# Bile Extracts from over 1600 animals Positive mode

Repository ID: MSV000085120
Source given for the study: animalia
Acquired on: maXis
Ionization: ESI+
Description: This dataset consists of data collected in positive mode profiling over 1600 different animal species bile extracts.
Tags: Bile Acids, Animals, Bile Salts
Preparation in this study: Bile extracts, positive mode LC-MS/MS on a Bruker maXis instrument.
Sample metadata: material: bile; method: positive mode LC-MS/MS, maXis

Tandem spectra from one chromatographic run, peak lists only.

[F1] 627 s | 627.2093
[624.088:5];[624.010:5];[420.890:6];[353.905:5];[352.902:7];[350.062:5];[349.066:17];[340.352:5];[338.089:5];[311.284:9];[303.166:5];[302.137:28];[301.140:100];[227.956:8];[226.950:73];[218.917:24];[216.919:49];[200.950:11];[162.051:7];[158.967:41];[158.923:6];[135.002:7]

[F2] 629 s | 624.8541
[623.012:21];[622.030:100];[621.893:6];[558.008:5];[540.006:19];[477.990:5];[475.978:8];[393.970:7];[352.900:7];[340.359:4];[301.137:30];[301.080:5];[226.949:34];[218.917:10];[217.008:4];[216.923:44];[200.950:13];[158.968:16]

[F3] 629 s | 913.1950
[913.197:100];[500.934:3];[472.886:3];[437.924:3];[437.176:5];[435.094:4];[430.910:5];[421.888:3];[420.887:3];[404.889:4];[373.070:3];[362.923:11];[359.027:3];[355.071:3];[352.894:3];[336.925:6];[312.044:3];[310.914:3];[298.976:4];[298.022:3];[284.955:4];[270.978:3];[244.952:3];[226.952:34];[216.922:4];[200.948:10];[158.960:6];[135.000:5]

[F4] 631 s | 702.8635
[430.910:9];[362.924:17];[294.939:10];[227.958:5];[226.951:100];[158.966:9]

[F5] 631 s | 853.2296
[853.223:100];[851.241:6];[850.245:10];[849.253:9];[540.889:2];[528.855:2];[444.958:2];[430.903:3];[404.923:2];[378.900:5];[371.095:2];[362.937:5];[362.903:4];[361.025:2];[355.031:2];[352.898:3];[336.920:3];[311.938:3];[294.948:2];[270.975:3];[243.941:4];[227.952:3];[226.950:26];[226.902:4];[200.944:5];[158.963:6];[136.000:2];[135.007:2]

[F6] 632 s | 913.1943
[913.200:100];[909.330:8];[849.240:6];[540.903:5];[498.873:5];[474.927:6];[472.893:8];[430.893:14];[422.883:6];[420.887:8];[412.908:5];[404.895:8];[366.894:6];[363.921:5];[362.909:11];[360.034:6];[336.931:10];[310.930:8];[301.144:7];[270.964:10];[268.956:7];[228.950:6];[226.952:39];[226.902:16];[206.888:5];[200.951:22];[176.057:8];[158.964:26]

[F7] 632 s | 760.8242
[488.880:9];[438.196:5];[437.188:7];[430.922:5];[430.884:9];[422.903:6];[420.882:19];[420.832:6];[406.971:5];[362.922:12];[354.900:12];[353.920:7];[352.894:19];[336.922:11];[294.939:15];[284.914:6];[284.886:5];[280.999:6];[270.967:8];[226.950:100];[218.923:20];[216.923:60];[216.864:5];[200.956:25];[159.970:4];[158.968:20];[158.950:14];[154.990:4]

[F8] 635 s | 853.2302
[853.227:100];[851.244:18];[850.245:25];[850.182:9];[849.306:7];[849.244:11];[849.187:9];[527.420:6];[514.893:7];[472.900:10];[447.892:8];[447.840:8];[446.875:9];[430.913:15];[430.889:13];[430.840:10];[378.924:19];[362.928:17];[362.800:7];[352.892:9];[336.925:13];[310.925:8];[294.944:9];[243.942:26];[226.952:84];[216.922:14];[200.949:22];[158.966:37]

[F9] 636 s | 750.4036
[712.377:17];[711.377:62];[710.374:49];[710.260:5];[709.379:100];[226.954:18];[158.961:10]

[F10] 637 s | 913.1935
[913.191:100];[588.503:1];[587.532:1];[502.967:1];[445.125:1];[437.863:1];[430.913:2];[379.918:1];[376.073:1];[371.103:1];[362.919:1];[362.872:1];[359.038:1];[357.068:1];[356.069:1];[355.071:2];[336.927:3];[299.048:1];[298.021:1];[285.003:1];[226.949:8];[225.046:1];[224.048:1];[223.046:1];[216.917:3];[200.953:5];[176.067:1];[158.966:2]

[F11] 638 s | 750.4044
[750.395:6];[712.374:21];[712.313:5];[711.378:55];[711.251:5];[710.378:48];[709.379:100];[709.235:6];[693.361:5];[270.976:6];[226.951:15];[216.922:9];[200.951:9]

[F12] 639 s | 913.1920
[913.192:100];[587.538:1];[371.101:1];[362.933:1];[361.024:1];[360.027:1];[359.028:1];[357.062:1];[356.062:1];[355.069:2];[336.921:1];[301.052:1];[300.061:1];[299.061:1];[284.991:1];[226.950:3];[225.036:1];[224.051:1];[223.067:1];[158.963:1]

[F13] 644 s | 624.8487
[623.038:24];[622.032:100];[558.021:9];[540.004:25];[477.991:10];[340.350:4];[301.140:42];[301.106:8];[284.956:5];[267.940:5];[226.950:32];[218.922:8];[216.924:27];[200.950:10];[158.966:13];[135.002:6]

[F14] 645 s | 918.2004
[918.198:23];[916.195:82];[916.039:6];[915.195:100];[915.029:5];[914.194:61];[914.033:5];[446.881:5];[430.914:11];[362.918:6];[294.937:6];[226.950:24];[158.964:7]

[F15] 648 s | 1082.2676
[1082.266:22];[1080.265:79];[1080.083:5];[1079.265:100];[1079.076:7];[1078.269:59];[1077.254:11];[362.929:5];[336.928:5];[226.952:11];[158.966:8]

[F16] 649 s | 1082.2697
[1082.268:24];[1080.269:76];[1080.104:6];[1079.980:4];[1079.272:100];[1079.127:12];[1079.043:6];[1078.263:63];[1077.990:4];[1077.267:12];[608.874:4];[540.875:5];[498.884:4];[472.896:8];[430.916:5];[404.917:5];[336.927:9];[226.952:17];[200.948:5];[158.964:5]

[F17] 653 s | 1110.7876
[838.855:6];[770.865:8];[770.820:6];[702.847:16];[634.881:17];[567.885:5];[566.885:32];[566.798:5];[566.759:4];[499.898:7];[498.901:33];[432.925:4];[431.927:9];[430.915:78];[420.885:6];[362.927:66];[352.901:4];[336.934:5];[295.945:4];[294.938:14];[270.983:5];[227.964:5];[226.952:100];[158.958:10]

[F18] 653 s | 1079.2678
[1079.273:88];[1077.256:100];[1076.993:8];[854.820:6];[804.856:6];[668.836:6];[634.869:10];[608.862:10];[566.877:8];[566.822:8];[558.858:13];[540.872:10];[498.904:10];[472.927:7];[464.920:6];[464.871:8];[437.188:7];[430.908:20];[404.917:10];[362.924:43];[336.917:9];[294.942:14];[294.910:9];[270.977:10];[226.954:63];[216.922:11];[200.949:7];[158.966:10]

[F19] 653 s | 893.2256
[893.224:100];[891.201:8];[891.127:2];[891.017:2];[890.204:2];[554.461:2];[472.914:3];[431.914:2];[430.917:5];[420.883:4];[410.852:2];[404.926:3];[362.925:9];[354.900:2];[352.902:4];[350.988:3];[336.933:4];[301.144:2];[294.930:4];[270.984:4];[244.986:2];[243.952:2];[226.953:36];[216.924:4];[200.951:3];[174.047:2];[158.968:7];[149.021:2]

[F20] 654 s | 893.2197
[893.216:100];[891.219:11];[891.033:3];[713.487:3];[651.874:3];[556.865:3];[547.103:3];[498.901:5];[488.867:5];[430.915:8];[416.972:3];[362.925:8];[352.904:10];[336.923:7];[309.885:3];[294.934:6];[270.979:3];[265.960:5];[261.016:3];[228.957:3];[226.951:53];[218.921:4];[216.920:15];[200.953:9];[158.959:6]

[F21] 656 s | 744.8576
[472.904:5];[430.893:5];[404.912:8];[336.925:32];[271.985:7];[270.982:37];[268.936:7];[226.952:36];[200.954:100];[158.970:4];[135.008:13]

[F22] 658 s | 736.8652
[430.916:11];[362.918:11];[338.969:5];[294.936:10];[270.977:5];[227.962:4];[226.952:100];[200.969:5];[200.950:5];[158.962:10];[158.932:5]

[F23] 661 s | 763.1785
[763.180:100];[506.120:1];[437.189:1];[430.077:2];[417.038:2];[416.034:2];[362.925:1];[362.020:1];[361.021:3];[360.028:3];[359.031:5];[357.070:2];[355.075:3];[302.068:2];[301.058:6];[300.058:6];[299.061:8];[299.018:1];[285.010:2];[281.058:2];[239.103:2];[226.951:10];[226.040:2];[225.046:2];[216.926:4];[168.058:2];[167.056:6];[158.966:2]

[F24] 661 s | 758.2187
[503.112:11];[430.096:8];[429.085:20];[417.038:6];[416.027:10];[415.034:35];[361.025:12];[360.024:16];[359.029:57];[357.068:6];[356.065:10];[355.070:23];[344.977:11];[341.026:6];[301.055:13];[300.062:32];[299.061:100];[285.013:11];[281.054:17];[240.096:11];[239.095:42];[226.948:18];[225.043:33];[221.088:8];[200.955:8];[167.056:49];[158.966:6];[149.043:8]

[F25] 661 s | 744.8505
[430.905:6];[415.036:7];[404.923:15];[359.028:8];[355.074:8];[336.925:24];[336.889:5];[301.063:12];[301.020:5];[300.062:7];[299.061:27];[285.005:10];[281.045:6];[270.980:27];[270.003:5];[268.943:5];[265.964:11];[241.104:5];[240.092:8];[239.098:13];[227.035:7];[226.954:33];[226.931:19];[225.043:10];[200.951:100];[167.058:14];[158.969:6];[135.004:8]

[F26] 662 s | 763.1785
[763.178:100];[505.108:1];[431.086:1];[430.091:1];[429.088:1];[418.036:1];[417.034:1];[416.041:1];[415.040:1];[361.029:2];[360.023:1];[359.028:2];[357.069:1];[356.075:1];[355.070:1];[302.061:1];[301.060:2];[300.062:3];[299.061:4];[241.096:1];[240.098:1];[239.092:2];[226.952:3];[225.041:2];[216.924:1];[167.056:3];[158.970:1];[149.048:1]

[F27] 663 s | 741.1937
[429.087:9];[417.017:5];[416.034:9];[415.039:16];[361.024:11];[360.024:17];[359.983:5];[359.026:45];[357.065:8];[355.063:18];[344.976:17];[342.999:6];[341.017:6];[336.934:5];[301.061:16];[300.066:29];[299.062:100];[285.011:5];[281.052:14];[265.947:5];[239.094:31];[226.956:18];[226.036:8];[225.045:24];[200.953:32];[168.053:7];[167.055:61];[149.045:11]

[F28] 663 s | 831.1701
[767.162:8];[766.182:25];[765.181:62];[764.176:72];[764.039:7];[764.004:6];[763.175:100];[763.125:48];[763.033:6];[488.883:4];[430.919:7];[420.890:11];[362.926:8];[352.900:8];[294.944:5];[284.909:4];[270.972:5];[226.950:60];[216.925:13];[200.953:10];[158.947:5]

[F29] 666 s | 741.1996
[430.913:6];[429.083:13];[417.029:8];[416.039:11];[415.036:23];[361.027:20];[360.028:16];[359.028:79];[355.064:21];[345.974:8];[344.975:12];[341.008:7];[336.926:13];[301.062:16];[300.068:40];[299.061:100];[285.981:7];[285.003:9];[281.054:14];[267.006:6];[240.104:6];[239.095:44];[226.952:45];[225.049:20];[200.951:46];[168.054:10];[167.057:62];[149.049:14]

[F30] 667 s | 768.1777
[768.175:15];[766.177:81];[766.048:5];[765.178:100];[764.179:44];[430.914:5];[362.924:9];[294.937:4];[226.951:71];[158.966:15]

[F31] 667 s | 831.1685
[767.194:5];[767.148:5];[766.179:17];[765.180:56];[764.175:59];[764.098:14];[763.179:100];[763.005:6];[430.916:6];[420.886:9];[362.923:9];[352.895:6];[336.926:7];[270.976:10];[227.958:5];[226.949:47];[218.919:5];[216.922:18];[200.955:10];[158.965:14]

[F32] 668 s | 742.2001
[415.034:27];[404.901:8];[362.916:7];[361.019:7];[360.039:20];[359.024:42];[355.069:9];[344.981:17];[336.929:30];[336.899:13];[301.060:28];[301.031:9];[300.063:36];[299.061:100];[286.009:7];[285.013:13];[284.970:7];[270.976:9];[239.096:39];[226.951:46];[225.043:37];[221.092:8];[200.953:82];[167.056:51];[165.076:8];[158.966:25];[135.004:9];[134.023:8]

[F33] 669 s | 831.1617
[767.160:8];[766.162:24];[766.101:6];[765.170:83];[764.182:73];[763.182:100];[763.057:16];[762.916:5];[583.855:4];[498.897:7];[452.918:4];[430.923:9];[422.010:6];[420.881:7];[406.947:5];[362.925:12];[354.877:5];[352.896:26];[297.997:6];[294.932:5];[270.981:13];[227.952:6];[226.951:68];[218.919:5];[216.919:6];[200.954:10];[158.964:17];[135.000:9]

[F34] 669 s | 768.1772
[768.181:11];[766.174:56];[765.176:74];[764.180:30];[430.915:7];[362.923:15];[294.938:8];[226.951:100];[158.965:16]

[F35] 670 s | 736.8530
[498.883:4];[430.902:15];[362.926:32];[359.012:5];[301.138:5];[299.130:5];[299.062:9];[294.939:10];[226.950:100];[216.924:5];[158.959:11]

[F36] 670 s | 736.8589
[430.906:8];[362.928:22];[362.863:4];[294.940:11];[270.966:6];[227.964:5];[226.951:100];[200.950:5];[167.055:4];[158.964:21]

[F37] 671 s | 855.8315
[770.802:5];[702.879:5];[634.883:7];[584.950:6];[556.871:6];[518.980:6];[460.888:5];[447.919:8];[447.880:5];[446.888:5];[430.915:18];[380.931:6];[379.910:6];[378.979:6];[378.911:5];[362.933:16];[336.907:8];[312.937:6];[312.029:14];[311.925:6];[294.942:7];[243.942:14];[226.952:100];[200.948:5];[176.066:8];[162.043:5];[158.964:10];[134.999:6]

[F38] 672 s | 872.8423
[871.218:6];[804.770:5];[702.855:6];[694.994:5];[634.852:8];[566.886:12];[530.864:5];[498.895:14];[472.891:9];[465.175:5];[430.914:32];[364.918:5];[362.927:36];[362.862:4];[294.931:11];[270.979:4];[260.938:4];[227.936:5];[226.952:100];[226.881:6];[200.955:5];[158.964:17];[135.003:6]

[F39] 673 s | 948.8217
[890.526:13];[729.945:5];[608.878:9];[542.919:9];[540.899:10];[522.896:7];[498.909:11];[475.937:6];[474.922:14];[472.909:20];[430.883:7];[406.948:20];[404.919:26];[362.918:16];[338.954:5];[336.926:29];[298.026:6];[294.939:8];[270.981:51];[269.991:7];[265.954:6];[243.929:7];[227.963:7];[226.953:100];[200.955:28];[175.015:5];[158.961:16];[135.010:7]

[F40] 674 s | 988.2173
[988.208:65];[921.634:5];[918.573:5];[784.879:5];[580.917:6];[566.859:7];[540.867:10];[512.969:6];[501.989:5];[498.889:7];[447.909:6];[446.958:7];[430.916:13];[379.913:10];[367.960:5];[362.930:31];[310.999:5];[310.927:6];[309.036:5];[299.057:5];[294.938:9];[270.986:6];[243.940:15];[226.951:100];[216.924:9];[200.955:10];[158.963:12];[158.945:8]

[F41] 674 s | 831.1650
[767.190:10];[766.184:29];[765.186:52];[765.108:11];[764.177:66];[763.181:89];[763.035:7];[762.979:9];[430.911:12];[430.834:6];[422.883:7];[421.885:7];[420.895:6];[362.920:16];[354.038:6];[352.901:15];[294.917:6];[283.980:6];[270.977:13];[227.957:8];[226.951:100];[216.920:10];[216.896:6];[208.961:7];[200.950:15];[158.966:18];[149.027:8];[135.002:7]

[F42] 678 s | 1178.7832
[840.854:5];[839.816:8];[838.844:10];[838.780:7];[770.854:33];[770.783:7];[707.938:5];[704.885:9];[703.843:6];[702.876:22];[702.782:6];[635.884:5];[634.880:39];[566.888:20];[566.790:5];[499.899:5];[498.903:41];[498.701:4];[433.985:5];[431.917:5];[430.914:100];[363.925:5];[362.926:65];[294.925:6];[227.945:5];[226.952:70];[158.960:8];[135.003:5]

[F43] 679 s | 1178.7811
[1042.801:7];[974.827:6];[906.822:8];[838.833:8];[838.753:6];[770.859:17];[702.865:23];[635.890:7];[634.875:22];[567.893:8];[566.887:40];[566.797:6];[499.907:6];[498.900:61];[472.896:5];[431.912:6];[430.914:100];[430.874:23];[430.819:6];[404.907:6];[363.948:5];[362.925:59];[362.860:6];[298.039:5];[294.930:5];[227.958:8];[226.952:53];[158.964:7]

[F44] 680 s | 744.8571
[634.997:5];[515.880:6];[416.041:5];[404.928:11];[370.348:6];[362.933:8];[338.993:11];[338.956:7];[336.987:7];[336.925:12];[299.052:5];[276.940:7];[272.050:5];[271.957:6];[270.978:58];[265.965:14];[265.032:5];[226.953:54];[204.061:5];[202.997:7];[201.938:5];[200.952:100];[167.054:5];[158.967:17];[135.000:26]

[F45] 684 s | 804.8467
[703.906:4];[566.863:7];[555.203:4];[499.891:4];[498.886:10];[465.954:4];[430.919:27];[362.923:41];[362.873:11];[359.027:6];[356.089:4];[352.904:6];[302.077:5];[294.941:20];[270.985:5];[239.101:4];[227.954:12];[226.952:100];[225.048:5];[223.049:4];[200.947:4];[158.970:10];[158.949:7];[135.006:6]

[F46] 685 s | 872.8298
[702.855:4];[634.885:9];[566.894:6];[498.911:7];[465.206:5];[462.911:5];[431.920:8];[430.909:35];[420.894:5];[406.783:6];[362.926:39];[294.919:12];[270.983:8];[243.931:4];[227.960:6];[226.953:100];[200.957:9];[162.050:4];[158.962:6]

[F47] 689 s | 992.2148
[992.215:19];[990.214:72];[990.026:5];[989.213:100];[988.213:58];[987.210:5];[226.953:10]

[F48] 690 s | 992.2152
[992.209:21];[990.212:69];[989.213:100];[988.211:59];[987.200:6];[362.931:4];[226.951:9]

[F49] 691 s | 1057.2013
[1011.213:10];[1010.169:11];[1009.208:13];[988.221:14];[987.226:15];[569.077:14];[567.080:28];[566.078:67];[565.081:100];[544.113:12];[543.126:22];[542.119:25];[541.113:27];[498.909:11];[493.058:18];[492.069:11];[491.064:38];[491.007:10];[469.091:12];[468.105:41];[468.045:10];[467.101:63];[447.906:15];[430.907:21];[362.926:13];[270.978:9];[243.946:11];[226.952:87]

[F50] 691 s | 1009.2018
[685.419:6];[634.871:7];[567.074:19];[566.087:20];[565.078:41];[543.122:13];[542.122:10];[541.127:26];[515.881:7];[498.892:13];[492.035:12];[491.059:17];[469.090:6];[468.100:8];[468.058:5];[467.096:33];[430.910:41];[396.964:6];[362.923:33];[326.899:5];[294.938:15];[294.902:6];[270.961:7];[243.949:6];[227.946:9];[226.952:100];[200.957:7];[158.964:18]

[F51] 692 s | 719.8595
[312.984:6];[312.040:6];[311.922:15];[310.937:6];[309.973:6];[270.982:7];[243.947:26];[227.951:12];[226.951:100];[218.918:6];[200.953:6];[176.073:10];[175.035:7];[174.925:6];[158.963:22]
